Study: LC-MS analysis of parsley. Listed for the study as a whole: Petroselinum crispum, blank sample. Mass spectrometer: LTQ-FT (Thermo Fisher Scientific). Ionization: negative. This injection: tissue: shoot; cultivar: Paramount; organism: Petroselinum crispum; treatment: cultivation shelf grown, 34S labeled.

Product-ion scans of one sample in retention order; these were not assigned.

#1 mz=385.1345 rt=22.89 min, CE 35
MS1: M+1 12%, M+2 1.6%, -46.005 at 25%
25-100%: 340.2497
5-25%: 339.4324

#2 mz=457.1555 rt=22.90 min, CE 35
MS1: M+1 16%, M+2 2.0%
25-100%: 289.1248, 326.1663, 327.0098, 360.2044, 362.1746, 370.4513, 371.8338, 413.7479, 414.4815, 422.3909, 440.4204, 441.4907
5-25%: 133.0893, 287.6829, 296.0880, 382.8814

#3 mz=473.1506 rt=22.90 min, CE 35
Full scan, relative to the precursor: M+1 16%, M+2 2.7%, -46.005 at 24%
25-100%: 132.9948, 268.7159, 341.0048, 383.3225, 388.9629, 409.0695, 427.2057, 455.0961
5-25%: 206.8584, 265.0818, 314.0001, 381.3036, 384.9252, 400.9754, 428.3853, 429.2739, 436.9109, 457.5178

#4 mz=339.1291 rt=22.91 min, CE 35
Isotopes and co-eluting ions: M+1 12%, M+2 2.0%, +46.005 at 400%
25-100%: 207.0491, 208.0382
5-25%: 161.0135
0-5%: 124.8601, 233.1703, 322.3293

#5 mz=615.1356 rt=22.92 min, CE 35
25-100%: 272.1283, 308.1165, 342.0356, 486.1769
5-25%: 254.0792, 306.1885, 597.0786
0-5%: 179.0481, 199.9464, 208.8651, 210.0408, 290.2381, 309.2280, 341.0493, 453.0162, 484.9240, 526.2313

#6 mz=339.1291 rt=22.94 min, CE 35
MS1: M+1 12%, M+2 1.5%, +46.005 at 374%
25-100%: 207.0459
5-25%: 161.0394
0-5%: 233.0969

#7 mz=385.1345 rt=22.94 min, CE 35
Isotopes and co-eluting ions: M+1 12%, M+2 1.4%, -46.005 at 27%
25-100%: 340.2406
5-25%: 339.3037

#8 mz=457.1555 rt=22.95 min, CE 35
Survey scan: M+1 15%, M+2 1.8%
25-100%: 329.1888, 339.7012, 370.4084, 373.9827, 386.4735, 412.1466, 412.9997, 423.3894, 440.1476
5-25%: 221.0207, 289.0436, 302.1364, 327.9292, 332.9813, 340.8481, 343.0454, 388.8682, 414.0655

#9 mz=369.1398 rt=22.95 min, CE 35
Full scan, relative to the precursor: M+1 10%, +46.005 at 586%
25-100%: 161.0150, 207.1277
5-25%: 112.9249, 158.9955, 323.0285
0-5%: 143.0569, 276.9968, 325.1884, 351.0175

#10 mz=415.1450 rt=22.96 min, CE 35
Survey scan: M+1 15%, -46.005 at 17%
25-100%: 370.2157
5-25%: 369.4052

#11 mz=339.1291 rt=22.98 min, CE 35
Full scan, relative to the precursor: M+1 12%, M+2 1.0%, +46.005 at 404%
25-100%: 207.0764
5-25%: 161.0527

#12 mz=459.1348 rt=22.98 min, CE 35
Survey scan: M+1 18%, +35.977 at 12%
25-100%: 413.1935
5-25%: 297.2149, 356.2666, 358.8703, 360.4402, 361.1946, 369.2305, 379.2668, 440.0214, 441.3124
0-5%: 194.1700, 273.1805, 303.3665, 311.1244, 333.2783, 367.2477, 395.9857, 415.7245

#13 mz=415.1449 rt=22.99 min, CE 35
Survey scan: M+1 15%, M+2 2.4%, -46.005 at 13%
25-100%: 370.2565
5-25%: 369.1777

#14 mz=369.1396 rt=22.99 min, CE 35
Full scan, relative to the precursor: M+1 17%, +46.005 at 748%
25-100%: 161.0335, 207.1435
5-25%: 113.0249, 158.9608, 323.0843
0-5%: 142.9791, 179.1525, 237.2004

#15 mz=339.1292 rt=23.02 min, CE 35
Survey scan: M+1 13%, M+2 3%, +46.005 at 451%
25-100%: 207.1198
5-25%: 161.0348
0-5%: 100.9325, 112.9644, 293.1092

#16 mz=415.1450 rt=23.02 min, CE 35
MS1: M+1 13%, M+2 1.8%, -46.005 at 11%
25-100%: 370.2094
5-25%: 369.4221

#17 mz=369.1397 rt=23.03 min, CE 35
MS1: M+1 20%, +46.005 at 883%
25-100%: 161.0751, 207.0283
5-25%: 112.9942
0-5%: 142.9335, 159.0066, 323.1799

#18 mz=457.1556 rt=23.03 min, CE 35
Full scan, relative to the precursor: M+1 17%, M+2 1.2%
25-100%: 369.1599, 413.2065, 440.9868
5-25%: 190.8796, 387.2183, 429.3948, 439.2271
0-5%: 288.2682, 299.1233, 341.2434, 357.3879, 399.4223

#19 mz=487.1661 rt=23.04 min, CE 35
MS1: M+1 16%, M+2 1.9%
25-100%: 147.0444, 327.0909, 339.2832, 365.3807, 370.1845, 383.2328, 392.0270, 465.4158, 470.2696
5-25%: 326.1194, 396.2433, 425.4417, 441.0443, 448.0883, 453.2115, 467.4505

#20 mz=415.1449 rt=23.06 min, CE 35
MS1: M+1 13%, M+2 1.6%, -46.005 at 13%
25-100%: 369.2041

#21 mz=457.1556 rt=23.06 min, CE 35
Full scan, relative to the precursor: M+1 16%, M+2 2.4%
25-100%: 369.2145, 413.2513, 441.1003
5-25%: 191.0288, 253.7824, 285.0084, 339.4012, 347.3497, 375.3824, 404.7597, 414.4713, 438.8910, 440.2466, 449.4791
0-5%: 328.0182, 333.3091, 411.9381, 423.2091

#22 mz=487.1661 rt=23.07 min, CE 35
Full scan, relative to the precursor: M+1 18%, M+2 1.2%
25-100%: 354.1218, 393.1426, 400.3970, 441.9806, 470.3050
5-25%: 147.0764, 234.9160, 313.1643, 372.3013, 396.2814, 425.3540, 429.4176, 443.9423
0-5%: 142.9403, 148.0907, 317.8685, 382.4467, 468.9401

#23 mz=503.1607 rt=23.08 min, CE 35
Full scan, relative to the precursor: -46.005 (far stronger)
25-100%: 384.2386, 411.1456, 457.1039, 458.7064, 475.8404
5-25%: 289.1148, 308.6770, 327.0337, 337.1143, 405.0358, 418.9727, 431.4455, 485.4066
0-5%: 362.0240, 385.2905, 404.1777

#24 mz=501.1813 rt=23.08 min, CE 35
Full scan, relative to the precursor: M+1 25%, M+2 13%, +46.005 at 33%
25-100%: 339.2982, 368.3376, 369.1743, 383.1878, 441.3040, 455.2282, 457.1551, 465.1834, 483.2403
5-25%: 161.0948, 175.0636, 191.0855, 257.1175, 274.0026, 293.2983, 345.1142, 401.1360, 415.2496

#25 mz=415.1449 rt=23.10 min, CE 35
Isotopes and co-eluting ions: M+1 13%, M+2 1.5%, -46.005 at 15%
25-100%: 369.1750

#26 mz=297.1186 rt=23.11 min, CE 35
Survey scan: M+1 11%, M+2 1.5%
25-100%: 252.1683
5-25%: 251.1150
0-5%: 253.9544, 283.9779

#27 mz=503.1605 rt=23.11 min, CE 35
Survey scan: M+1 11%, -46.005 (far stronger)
25-100%: 309.0496, 323.1734, 419.2272, 460.1452, 483.3222, 485.3349
5-25%: 161.1389, 191.2317, 280.9593, 297.1497, 310.9374, 352.9939, 384.0159, 411.3433, 440.9842, 456.8147, 459.1725, 467.9059

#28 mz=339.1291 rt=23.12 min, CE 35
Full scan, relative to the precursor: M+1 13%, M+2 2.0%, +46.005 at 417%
25-100%: 207.0903, 208.1144
5-25%: 160.9237
0-5%: 100.9017

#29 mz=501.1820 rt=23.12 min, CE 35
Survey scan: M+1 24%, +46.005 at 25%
25-100%: 339.0891, 369.3845, 383.1329, 455.2246, 482.8137, 483.5231
5-25%: 161.0823, 206.9033, 233.1876, 309.3516, 321.0001, 353.1012, 395.3610, 409.2906, 441.0911, 456.8797, 465.4020, 481.2799

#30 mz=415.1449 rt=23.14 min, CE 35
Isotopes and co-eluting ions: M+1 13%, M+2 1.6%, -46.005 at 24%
25-100%: 369.2030

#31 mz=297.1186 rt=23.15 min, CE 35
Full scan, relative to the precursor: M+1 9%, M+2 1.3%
25-100%: 252.1978
5-25%: 251.1456
0-5%: 253.9650

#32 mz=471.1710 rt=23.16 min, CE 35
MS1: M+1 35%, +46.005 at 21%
25-100%: 219.0960, 386.9926, 425.0486
5-25%: 157.0346, 339.1591, 340.2653, 341.2289, 385.0705, 411.3291, 412.2787
0-5%: 207.0389, 243.1763, 266.9740, 271.0741, 309.2028, 323.0737, 382.0366, 427.2508

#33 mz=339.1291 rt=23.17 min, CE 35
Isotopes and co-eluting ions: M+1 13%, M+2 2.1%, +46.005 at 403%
25-100%: 179.0297, 207.0362, 208.0782, 209.1025, 295.2000
5-25%: 100.9556, 112.8670, 118.9976, 130.9712, 143.0039, 160.9796, 235.0601, 249.0309, 297.0560, 323.1078
0-5%: 234.2214, 243.0143, 294.1935

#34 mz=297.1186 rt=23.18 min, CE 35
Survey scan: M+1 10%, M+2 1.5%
25-100%: 251.1880

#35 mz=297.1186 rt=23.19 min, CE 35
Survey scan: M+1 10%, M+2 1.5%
25-100%: 252.1080
5-25%: 251.1924
0-5%: 253.9213

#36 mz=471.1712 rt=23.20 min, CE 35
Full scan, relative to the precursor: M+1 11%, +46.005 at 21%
25-100%: 219.1674, 341.1058, 386.9933, 425.0011
5-25%: 308.2868, 339.2882, 353.2305, 385.1765, 429.2337, 453.2328
0-5%: 194.8387, 302.0312, 309.2425, 366.2271, 368.1711, 381.9762, 407.2893, 425.8942

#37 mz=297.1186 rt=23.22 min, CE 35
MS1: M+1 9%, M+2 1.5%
25-100%: 251.1458

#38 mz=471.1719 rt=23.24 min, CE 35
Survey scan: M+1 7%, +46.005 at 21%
25-100%: 339.2404, 387.0831, 424.8927
5-25%: 219.0821, 340.2657, 341.1548, 385.1551, 427.4462, 453.0226
0-5%: 179.0279, 191.2284, 254.2616, 309.0625, 315.1015, 335.1940, 426.7691, 435.0392

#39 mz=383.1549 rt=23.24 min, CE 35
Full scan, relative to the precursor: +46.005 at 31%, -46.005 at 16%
25-100%: 207.1557, 251.1638, 295.1251, 323.1093, 336.9822, 339.2742, 341.0867, 365.3392
5-25%: 113.0433, 139.1295, 149.0407, 159.9543, 174.8194, 189.0011, 191.0675, 221.1555, 278.9839, 321.0947

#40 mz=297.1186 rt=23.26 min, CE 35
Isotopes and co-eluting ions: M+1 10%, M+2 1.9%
25-100%: 251.1520

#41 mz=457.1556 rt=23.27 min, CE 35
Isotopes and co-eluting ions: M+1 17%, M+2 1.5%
25-100%: 288.1567, 295.3483, 381.8590, 411.0752
5-25%: 220.9655, 265.0901, 277.0263, 308.9977, 318.7995, 339.2696, 367.2984, 369.2277, 370.8932, 385.1682, 412.2963, 427.3047, 439.1389, 448.4824

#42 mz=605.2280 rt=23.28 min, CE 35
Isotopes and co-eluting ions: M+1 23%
25-100%: 265.1605
5-25%: 262.9151
0-5%: 574.2118, 587.0384

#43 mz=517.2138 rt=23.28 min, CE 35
25-100%: 413.3584, 473.3036, 499.3006
5-25%: 265.0608, 306.1127, 307.1848, 331.2267, 339.3363, 342.0018, 394.3890, 417.1232, 423.9806, 455.6527, 471.0742, 482.2578, 489.2402
0-5%: 177.1455, 273.1132

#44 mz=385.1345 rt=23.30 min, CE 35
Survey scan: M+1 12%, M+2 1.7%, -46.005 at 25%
25-100%: 339.1820

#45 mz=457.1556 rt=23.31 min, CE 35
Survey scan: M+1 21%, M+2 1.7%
25-100%: 288.0502, 411.2522, 439.3677
5-25%: 159.1586, 162.9585, 191.0931, 204.2129, 303.1121, 334.3790, 336.3344, 353.1387, 365.2211, 369.1706, 389.2516, 397.2198, 399.3164, 413.1121, 437.7567

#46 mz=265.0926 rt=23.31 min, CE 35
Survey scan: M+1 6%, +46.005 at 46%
25-100%: 88.8851, 100.8878, 112.8985, 118.8802, 130.9751, 143.0350, 160.9519, 179.0047
5-25%: 86.9609, 125.0267, 149.0260, 219.1801, 247.0648
0-5%: 102.9674, 237.1312

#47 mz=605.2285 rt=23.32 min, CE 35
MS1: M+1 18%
25-100%: 265.0809
0-5%: 339.1383, 545.3337, 561.3092

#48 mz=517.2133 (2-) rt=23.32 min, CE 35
25-100%: 155.0250, 265.1899, 339.2897, 417.0491, 430.1050, 464.0128, 471.2073
5-25%: 177.0175, 210.1474, 249.0005, 287.1223, 291.0546, 324.6517, 356.1555, 358.9865, 388.3678, 433.6367, 499.4835

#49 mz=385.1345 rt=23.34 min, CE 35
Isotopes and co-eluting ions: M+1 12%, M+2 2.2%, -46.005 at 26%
25-100%: 339.1725

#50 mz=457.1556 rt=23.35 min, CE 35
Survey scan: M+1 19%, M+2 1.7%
25-100%: 132.8904, 249.2308, 279.1671, 287.9726, 295.0042, 311.0394, 339.1110, 346.2199, 369.3019, 389.0535, 394.9848, 411.2437, 439.1991
5-25%: 293.1646, 326.2505, 351.2382, 367.3351, 413.1004

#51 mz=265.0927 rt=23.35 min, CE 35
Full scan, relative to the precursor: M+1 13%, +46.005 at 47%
25-100%: 88.8717, 100.9466, 112.9161, 118.9956, 130.8458, 143.0044, 160.8454, 179.0851
5-25%: 86.9975, 114.8602, 125.0551, 148.9502, 218.9964, 247.1028
0-5%: 83.0019, 103.0775, 106.8668, 129.0240

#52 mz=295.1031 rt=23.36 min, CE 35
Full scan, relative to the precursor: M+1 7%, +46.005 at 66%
25-100%: 178.9387, 225.0353, 250.9792
5-25%: 113.1404, 119.0009, 133.0825, 142.8797, 160.9759, 181.0560, 227.1677, 249.1436, 276.9595
0-5%: 89.0915, 130.9648, 139.1373, 149.0433, 206.9666, 237.1689

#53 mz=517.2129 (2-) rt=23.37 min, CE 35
25-100%: 174.0952, 184.0384, 255.0223, 331.5579, 340.7243, 383.1362, 403.0792, 423.9080, 433.1175, 473.0975, 498.6328, 499.7105
5-25%: 177.0849, 234.9916, 246.8212, 349.2595, 355.4316, 385.1619

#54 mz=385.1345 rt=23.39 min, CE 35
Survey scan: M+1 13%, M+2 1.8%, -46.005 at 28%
25-100%: 339.1429

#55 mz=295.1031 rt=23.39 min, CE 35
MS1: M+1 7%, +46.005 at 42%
25-100%: 179.0094, 224.8799, 249.1134
5-25%: 112.9647, 142.9913, 161.0634, 180.9836, 251.1438
0-5%: 100.8628, 132.9594, 223.1822, 232.9752, 235.0157

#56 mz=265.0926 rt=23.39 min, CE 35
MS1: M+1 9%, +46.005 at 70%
25-100%: 88.8991, 100.9528, 112.9897, 118.9863, 130.9861, 143.0232, 178.9682
5-25%: 84.9716, 125.0678, 148.9238, 160.8710, 219.0746, 247.1414
0-5%: 103.0676, 114.9325, 177.1434, 201.1891, 221.2262

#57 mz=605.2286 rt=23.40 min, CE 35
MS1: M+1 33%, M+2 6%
25-100%: 265.0893
5-25%: 569.3005, 573.4658, 587.3167
0-5%: 421.2646, 525.3764, 561.2037

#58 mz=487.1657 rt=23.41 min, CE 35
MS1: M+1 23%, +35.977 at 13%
25-100%: 339.1241, 356.0051, 441.0350, 443.2853, 469.0390
5-25%: 272.0385, 294.9738, 308.3297, 323.2612, 340.8704, 353.0248, 359.3326, 362.2263, 395.3993, 425.2966, 427.0081, 454.9627, 457.4636

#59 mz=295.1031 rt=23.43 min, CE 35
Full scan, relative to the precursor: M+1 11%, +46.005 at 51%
25-100%: 178.9501, 225.0099
5-25%: 100.8818, 112.9741, 118.8542, 143.0565, 249.0986, 251.1667
0-5%: 88.9834, 115.0245, 124.8294, 128.9710, 148.8755, 161.0351, 175.1505, 208.9818, 247.2025, 257.1897

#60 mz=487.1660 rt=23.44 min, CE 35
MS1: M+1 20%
25-100%: 147.1001, 308.3450, 309.1631, 318.0952, 372.3386, 440.9844, 469.1430, 478.3036
5-25%: 193.1891, 291.2994, 305.2547, 322.7387, 353.2639, 359.1459, 383.1845, 425.3062, 443.3347, 457.6569

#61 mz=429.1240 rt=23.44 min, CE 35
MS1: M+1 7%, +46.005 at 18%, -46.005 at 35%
25-100%: 383.1225
0-5%: 339.2314, 341.1696

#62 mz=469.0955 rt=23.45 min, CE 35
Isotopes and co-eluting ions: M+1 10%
25-100%: 385.0582, 422.9281
5-25%: 331.1063, 339.3011, 353.1919, 425.1294
0-5%: 238.9916, 289.0697, 306.3494, 334.9395, 379.2926, 381.3884, 409.1518, 411.4496, 425.7913, 433.2062, 441.0573, 452.1456

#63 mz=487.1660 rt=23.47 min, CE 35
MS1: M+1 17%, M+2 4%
25-100%: 339.3612, 372.1415, 440.4940, 443.1346, 469.2076
5-25%: 171.0586, 272.2623, 272.9062, 306.9733, 309.1840, 325.4022, 330.2311, 353.3258, 392.1599, 412.3626, 441.3418, 449.3474, 468.1321

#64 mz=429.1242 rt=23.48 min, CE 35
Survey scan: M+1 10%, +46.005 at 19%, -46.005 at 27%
25-100%: 383.2199
0-5%: 339.3268, 341.1992

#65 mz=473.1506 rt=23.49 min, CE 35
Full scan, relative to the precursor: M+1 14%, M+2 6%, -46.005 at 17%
25-100%: 383.0628, 427.1543
5-25%: 132.8340, 259.2256, 298.3471, 339.3797, 345.0875, 355.0770, 386.8111, 388.9729, 409.2117, 454.5582, 455.3070
0-5%: 181.0927, 252.9862, 310.8983, 335.3758, 437.3896

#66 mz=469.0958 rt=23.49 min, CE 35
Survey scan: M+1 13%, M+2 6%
25-100%: 384.3992, 385.0591, 422.9944
5-25%: 331.1699, 337.0654, 339.1858, 351.0499, 377.0659, 381.3527, 401.8146, 409.1302, 424.9680, 451.3273
0-5%: 283.3034, 346.2361, 369.3912, 382.2313, 397.4909

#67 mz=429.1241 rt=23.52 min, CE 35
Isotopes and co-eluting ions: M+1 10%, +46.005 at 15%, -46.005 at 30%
25-100%: 383.1904
0-5%: 339.1252

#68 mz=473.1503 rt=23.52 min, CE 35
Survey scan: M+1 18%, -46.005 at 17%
25-100%: 341.2165, 409.0770, 427.2591
5-25%: 179.2060, 191.9451, 269.2498, 293.0638, 338.0475, 342.0515, 369.0392, 383.1837, 387.4783, 397.2669, 411.4293, 428.4347, 453.1344, 454.2141, 455.3111

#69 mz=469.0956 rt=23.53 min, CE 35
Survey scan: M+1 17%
25-100%: 385.0547, 423.1063, 425.0920
5-25%: 339.2130, 381.1062
0-5%: 239.1861, 249.2941, 369.1011, 370.3462, 379.1942, 391.2693, 396.9718, 406.4098, 409.4539, 432.1689, 451.0204

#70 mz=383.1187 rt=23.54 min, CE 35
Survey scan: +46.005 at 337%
25-100%: 341.1295
5-25%: 220.9856, 323.1435
0-5%: 130.9580, 251.1069, 337.1414

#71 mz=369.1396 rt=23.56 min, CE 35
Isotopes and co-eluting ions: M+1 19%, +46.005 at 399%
25-100%: 161.0449, 207.1063
5-25%: 112.9367, 158.9188
0-5%: 143.0470, 323.1900, 351.0876

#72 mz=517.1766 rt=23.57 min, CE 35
25-100%: 160.8450, 306.2158, 337.3239, 369.2690, 455.6717, 471.2935, 499.1219
5-25%: 344.9547, 361.0155, 381.0727, 463.0103, 467.3653

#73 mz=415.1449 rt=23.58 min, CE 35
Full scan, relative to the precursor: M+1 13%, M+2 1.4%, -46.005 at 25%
25-100%: 370.2958
0-5%: 332.0544, 371.8711

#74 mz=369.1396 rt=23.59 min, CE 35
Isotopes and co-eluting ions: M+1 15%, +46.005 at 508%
25-100%: 160.9746, 207.0732
0-5%: 112.9368, 143.0488, 158.9692
